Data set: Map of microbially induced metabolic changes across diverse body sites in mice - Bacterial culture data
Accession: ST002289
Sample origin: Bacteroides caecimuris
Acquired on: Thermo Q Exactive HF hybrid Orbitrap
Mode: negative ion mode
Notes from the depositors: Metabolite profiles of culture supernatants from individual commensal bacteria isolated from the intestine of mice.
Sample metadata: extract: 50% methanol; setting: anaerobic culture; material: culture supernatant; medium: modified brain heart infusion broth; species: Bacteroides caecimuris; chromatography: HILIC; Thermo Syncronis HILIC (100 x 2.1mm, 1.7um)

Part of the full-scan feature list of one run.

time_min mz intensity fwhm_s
5.34 226.035 2.9e4 7
5.34 102.933 2.6e4 23
5.35 404.181 3.4e4 5
5.35 254.066 3.4e4 7
5.35 164.057 2.7e4 4
5.36 218.066 7.4e4 6
5.36 356.254 3.0e4 4
5.36 92.929 3.0e4 54
5.37 90.933 8.6e4 56
5.37 194.923 7.6e4 56
5.37 148.918 7.2e4 57
5.37 277.154 6.9e4 4
5.37 438.165 5.9e4 4
5.37 625.300 4.3e4 5
5.37 264.071 2.8e4 12
5.37 374.129 2.6e4 26
5.37 264.053 2.6e4 8
5.37 185.949 2.5e4 17
5.39 225.087 6.6e4 31
5.39 469.228 3.5e4 4
5.39 180.875 3.0e4 10
5.39 136.894 1.7e4 37
5.39 532.275 1.3e4 18
5.39 227.066 1.2e4 6
5.40 273.108 1.0e5 5
5.40 157.013 4.7e4 6
5.40 362.874 2.2e4 138
5.40 217.082 2.0e4 5
5.41 296.099 3.2e4 4
5.41 415.164 1.7e4 4
5.41 282.069 1.4e4 5
5.42 196.072 4.9e4 6
5.42 111.008 2.6e4 6
5.42 291.097 2.5e4 7
5.42 463.179 2.4e4 6
5.42 372.155 1.5e4 5
5.44 262.067 1.0e5 5
5.44 514.192 9.3e4 4
5.44 382.100 5.7e4 4
5.44 298.996 5.6e4 6
5.44 283.032 4.5e4 6
5.44 345.001 4.3e4 6
5.44 311.085 3.6e4 6
5.44 171.040 3.5e4 12
5.44 221.053 3.3e4 6
5.44 401.129 2.7e4 4
5.44 228.798 2.6e4 6
5.44 269.038 2.5e4 13
5.44 595.271 2.5e4 4
5.44 414.161 2.1e4 4
5.44 89.009 2.0e4 37
5.44 498.218 1.7e4 4
5.44 350.090 1.7e4 4
5.44 328.113 1.7e4 6
5.44 293.994 1.6e4 6
5.44 259.027 1.6e4 6
5.44 260.087 1.6e4 6
5.44 257.818 1.5e4 6
5.44 334.116 1.5e4 4
5.44 379.134 1.4e4 6
5.44 536.174 1.4e4 3
5.44 258.054 1.3e4 6
5.45 235.048 1.1e5 6
5.45 155.082 1.1e5 5
5.45 421.132 6.7e4 5
5.45 200.069 6.3e4 5
5.45 484.177 6.0e4 6
5.45 201.821 4.8e4 2
5.45 197.807 4.3e4 6
5.45 226.799 4.2e4 4
5.45 195.810 3.7e4 5
5.45 326.983 3.6e4 6
5.45 306.069 3.0e4 6
5.45 335.046 2.7e4 6
5.45 361.909 2.6e4 4
5.45 359.912 2.2e4 4
5.45 302.992 2.1e4 6
5.45 199.804 1.8e4 6
5.46 203.818 2.7e4 3
5.46 161.056 2.3e4 6
5.46 118.050 2.3e4 7
5.47 180.812 5.4e4 7
5.47 300.996 5.4e4 6
5.47 257.030 5.2e4 6
5.47 102.933 2.7e4 28
5.47 202.054 2.0e4 12
5.47 344.145 1.9e4 4
5.47 182.810 1.7e4 7
5.47 530.190 1.4e4 3
5.47 88.988 1.4e4 40
5.47 273.001 1.3e4 6
5.48 224.762 1.1e5 4
5.48 268.752 8.9e4 5
5.48 203.819 7.2e4 7
5.48 220.766 6.3e4 4
5.48 180.813 5.1e4 6
5.48 272.748 4.0e4 5
5.48 226.760 2.6e4 4
5.48 443.249 1.7e4 4
5.48 367.074 1.6e4 11
5.48 366.088 1.6e4 4
5.48 328.186 1.5e4 3
5.49 356.127 1.2e5 5
5.49 305.080 1.0e5 4
5.49 274.056 9.1e4 5
5.49 328.150 4.6e4 5
5.49 89.040 1.9e4 31
5.49 206.789 1.5e4 5
5.49 443.140 1.5e4 4
5.51 265.043 4.2e4 5
5.51 208.027 2.5e4 7
5.51 171.029 1.5e4 7
5.51 477.233 1.3e4 2
5.52 345.142 3.7e4 4
5.52 369.176 1.9e4 6
5.52 362.170 1.8e4 4
5.52 189.040 1.6e4 6
5.52 204.790 1.5e4 7
5.52 313.131 1.3e4 4
5.53 287.123 5.3e4 6
5.53 139.984 3.9e4 5
5.53 351.092 3.2e4 8
5.53 290.102 1.4e4 8
5.54 260.022 1.4e4 5
5.56 117.019 9.0e4 38
5.56 162.838 6.9e4 11
5.56 160.841 6.6e4 10
5.56 270.145 2.1e4 7
5.56 164.835 1.8e4 10
5.56 526.232 1.6e4 5
5.56 385.150 1.6e4 5
5.56 566.281 1.3e4 4
5.57 174.040 7.5e4 5
5.57 311.157 3.9e4 5
5.57 183.847 3.0e4 12
5.57 324.080 2.3e4 5
5.57 185.844 1.9e4 11
5.57 388.171 1.6e4 5
5.58 196.072 8.4e4 5
5.58 282.069 3.4e4 5
5.58 250.059 2.7e4 5
5.58 299.098 1.8e4 5
5.58 260.087 1.7e4 5
5.58 194.996 1.6e4 4
5.60 331.107 9.8e4 34
5.60 342.238 6.9e4 10
5.60 304.114 1.6e4 5
5.61 375.139 1.5e4 13
5.62 89.040 1.5e4 29
5.63 128.932 1.0e5 4
5.63 332.099 5.9e4 66
5.63 392.142 5.2e4 4
5.63 259.092 3.9e4 5
5.63 82.946 1.6e4 4
5.65 284.098 2.9e4 76
5.65 291.097 1.9e4 6
5.66 342.165 9.1e4 5
5.66 227.078 3.7e4 5
5.66 112.040 3.4e4 5
5.66 296.124 1.7e4 8
5.66 159.868 1.6e4 29
5.67 263.139 1.1e5 4
5.67 140.985 2.6e4 66
5.67 368.192 2.6e4 5
5.67 453.208 2.5e4 5
5.67 404.169 1.9e4 4
5.68 425.202 1.1e5 5
5.68 188.056 3.3e4 6
5.68 376.150 3.0e4 4
5.68 227.049 3.0e4 5
5.68 263.102 2.2e4 6
5.68 414.198 1.8e4 5
5.68 216.050 1.3e4 5
5.70 425.239 2.5e4 5
5.71 173.056 4.0e4 8
5.71 257.113 2.2e4 7
5.72 328.150 1.2e5 5
5.72 332.124 8.5e4 4
5.72 226.801 6.9e4 41
5.72 262.910 1.4e4 32
5.73 217.047 7.1e4 15
5.73 227.076 6.4e4 12
5.73 166.054 6.0e4 68
5.73 320.074 5.8e4 32
5.73 271.102 4.5e4 8
5.73 163.060 3.5e4 107
5.73 260.915 3.3e4 50
5.73 185.949 1.6e4 9
5.73 442.194 1.6e4 21
5.73 308.983 1.2e4 10
5.75 98.972 3.2e4 44
5.75 162.067 2.3e4 43
5.76 112.051 2.9e4 5
5.77 331.103 5.2e4 68
5.77 322.072 1.8e4 41
5.77 204.050 1.7e4 8
5.77 152.057 1.6e4 9
5.78 157.025 7.7e4 6
5.78 328.223 6.0e4 7
5.78 253.092 4.9e4 7
